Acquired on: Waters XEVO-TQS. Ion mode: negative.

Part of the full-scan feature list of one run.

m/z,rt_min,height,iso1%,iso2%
310.352,6.02,1.9e6,-,-
299.595,6.05,8.4e6,-,-
300.171,6.05,7.5e6,-,-
183.054,6.05,6.1e6,-,-
300.235,6.05,5.6e6,-,-
308.623,6.05,3.1e6,-,-
365.096,6.05,2.7e6,-,-
364.840,6.05,2.6e6,-,-
336.860,6.05,2.2e6,-,-
381.872,6.08,8.6e6,-,-
382.192,6.08,8.4e6,-,-
382.128,6.08,8.3e6,-,-
382.000,6.08,8.3e6,-,-
382.256,6.08,8.1e6,-,-
381.808,6.08,7.2e6,-,-
381.936,6.08,7.1e6,-,-
382.320,6.08,6.7e6,-,-
382.384,6.08,6.6e6,-,-
382.064,6.08,6.4e6,-,-
382.448,6.08,6.2e6,-,-
381.744,6.08,5.5e6,-,-
381.616,6.08,5.1e6,-,-
381.680,6.08,4.2e6,-,-
126.573,6.08,3.7e6,-,-
182.542,6.08,3.0e6,-,-
365.032,6.08,2.9e6,-,-
364.968,6.08,2.9e6,-,-
381.552,6.08,2.6e6,-,-
365.161,6.08,2.6e6,-,-
364.712,6.08,2.0e6,-,-
337.180,6.08,1.9e6,-,-
148.666,6.08,1.7e6,-,-
119.657,6.08,1.6e6,-,-
212.767,6.12,2.7e6,-,-
183.439,6.12,1.9e6,-,-
213.279,6.12,1.7e6,-,-
396.150,6.15,6.6e6,-,-
323.862,6.15,4.4e6,-,-
323.926,6.15,3.6e6,-,-
127.085,6.15,3.6e6,-,-
126.893,6.15,3.5e6,-,-
126.957,6.15,3.3e6,-,-
324.118,6.15,3.0e6,-,-
396.406,6.15,2.9e6,-,-
322.582,6.15,2.4e6,-,-
255.285,6.15,1.9e6,-,-
62.211,6.19,7.8e6,-,-
323.542,6.19,6.4e6,-,-
61.507,6.19,5.9e6,-,-
396.278,6.19,4.7e6,-,-
135.923,6.19,4.1e6,-,-
396.214,6.19,4.1e6,-,-
316.819,6.19,3.3e6,-,-
126.829,6.19,3.3e6,-,-
135.539,6.19,2.9e6,-,-
324.182,6.19,2.7e6,-,-
228.071,6.19,2.6e6,-,-
255.349,6.19,2.4e6,-,-
316.435,6.19,1.9e6,-,-
396.598,6.19,1.8e6,-,-
322.710,6.22,8.1e6,-,-
322.838,6.22,8.0e6,-,-
323.606,6.22,4.4e6,-,-
395.701,6.22,3.8e6,-,-
324.054,6.22,3.1e6,-,-
323.734,6.22,2.3e6,-,-
134.706,6.22,2.2e6,-,-
225.125,6.22,2.0e6,-,-
316.243,6.22,1.9e6,-,-
182.798,6.25,8.9e6,-,-
183.054,6.25,8.5e6,-,-
322.646,6.25,7.7e6,-,-
182.990,6.25,7.2e6,-,-
314.514,6.25,6.2e6,-,-
379.054,6.25,5.5e6,-,-
378.862,6.25,5.0e6,-,-
379.311,6.25,4.9e6,-,-
379.182,6.25,4.3e6,-,-
379.375,6.25,4.1e6,-,-
324.246,6.25,3.9e6,-,-
323.670,6.25,3.2e6,-,-
379.567,6.25,2.5e6,-,-
316.307,6.25,2.5e6,-,-
646.095,6.29,9.5e6,-,-
646.287,6.29,9.5e6,-,-
646.479,6.29,9.5e6,-,-
647.375,6.29,6.6e6,-,-
183.246,6.29,5.6e6,-,-
183.311,6.29,5.4e6,-,-
646.927,6.29,5.0e6,-,-
647.503,6.29,4.8e6,-,-
379.118,6.29,4.7e6,-,-
646.863,6.29,4.7e6,-,-
378.734,6.29,4.3e6,-,-
647.183,6.29,4.3e6,-,-
378.926,6.29,4.3e6,-,-
378.798,6.29,3.8e6,-,-
378.670,6.29,3.0e6,-,-
379.503,6.29,2.7e6,-,-
351.138,6.29,2.3e6,-,-
661.012,6.29,2.3e6,-,-
351.202,6.29,2.1e6,-,-
568.758,6.29,2.0e6,-,-
226.918,6.32,7.3e6,-,-
226.790,6.32,6.5e6,-,-
395.893,6.32,5.4e6,-,-
227.110,6.32,5.3e6,-,-
395.958,6.32,5.0e6,-,-
395.765,6.32,4.9e6,-,-
395.829,6.32,4.8e6,-,-
227.175,6.32,4.5e6,-,-
127.021,6.32,3.7e6,-,-
396.342,6.32,3.5e6,-,-
227.495,6.32,3.3e6,-,-
395.637,6.32,3.2e6,-,-
227.559,6.32,3.2e6,-,-
224.485,6.32,2.3e6,-,-
169.287,6.36,5.9e6,-,-
659.155,6.36,5.8e6,-,-
659.347,6.36,5.4e6,-,-
659.283,6.36,4.6e6,-,-
659.027,6.36,4.4e6,-,-
659.603,6.36,4.3e6,-,-
659.475,6.36,4.1e6,-,-
659.091,6.36,4.0e6,-,-
659.411,6.36,3.2e6,-,-
336.924,6.39,7.8e6,-,-
337.308,6.39,7.5e6,-,-
336.860,6.39,5.5e6,-,-
61.443,6.39,4.1e6,-,-
337.500,6.39,4.0e6,-,-
135.474,6.39,3.2e6,-,-
659.539,6.39,3.2e6,-,-
396.470,6.39,3.0e6,-,-
336.668,6.39,2.8e6,-,-
136.307,6.39,2.3e6,-,-
316.371,6.39,2.2e6,-,-
283.459,6.39,2.0e6,-,-
134.322,6.39,1.8e6,-,-
316.499,6.39,1.7e6,-,-
168.966,6.42,9.0e6,-,-
410.107,6.42,6.9e6,-,-
337.372,6.42,6.1e6,-,-
409.787,6.42,6.0e6,-,-
410.235,6.42,5.9e6,-,-
409.915,6.42,5.9e6,-,-
409.723,6.42,5.8e6,-,-
409.659,6.42,5.4e6,-,-
337.436,6.42,5.1e6,-,-
336.732,6.42,4.2e6,-,-
337.564,6.42,2.3e6,-,-
337.116,6.46,8.6e6,-,-
169.030,6.46,8.2e6,-,-
337.052,6.46,7.9e6,-,-
336.988,6.46,7.8e6,-,-
337.180,6.46,7.4e6,-,-
410.299,6.46,6.0e6,-,-
336.796,6.46,6.0e6,-,-
337.244,6.46,5.9e6,-,-
410.363,6.46,4.4e6,-,-
410.427,6.46,4.0e6,-,-
410.491,6.46,3.2e6,-,-
673.879,6.49,9.4e6,-,-
393.204,6.49,9.1e6,-,-
183.054,6.49,8.8e6,-,-
674.648,6.49,8.3e6,-,-
392.948,6.49,8.2e6,-,-
393.012,6.49,7.8e6,-,-
393.076,6.49,6.7e6,-,-
183.182,6.49,6.3e6,-,-
580.666,6.49,5.7e6,-,-
675.352,6.49,5.7e6,-,-
581.178,6.49,4.8e6,-,-
393.396,6.49,4.6e6,-,-
581.306,6.49,4.4e6,-,-
582.971,6.49,4.3e6,-,-
353.443,6.49,3.3e6,-,-
658.835,6.49,3.0e6,-,-
168.582,6.53,8.8e6,-,-
328.536,6.53,8.4e6,-,-
393.140,6.53,7.6e6,-,-
393.268,6.53,7.0e6,-,-
182.670,6.53,6.0e6,-,-
675.160,6.53,5.6e6,-,-
409.851,6.53,5.1e6,-,-
393.332,6.53,5.0e6,-,-
392.820,6.53,5.0e6,-,-
393.525,6.53,3.6e6,-,-
352.739,6.53,2.5e6,-,-
316.563,6.53,2.4e6,-,-
410.043,6.56,8.2e6,-,-
409.979,6.56,6.6e6,-,-
135.731,6.56,4.7e6,-,-
353.571,6.56,3.2e6,-,-
213.023,6.56,2.5e6,-,-
212.959,6.56,2.4e6,-,-
392.884,6.59,5.1e6,-,-
255.029,6.59,2.2e6,-,-
255.477,6.59,2.0e6,-,-
212.575,6.59,1.9e6,-,-
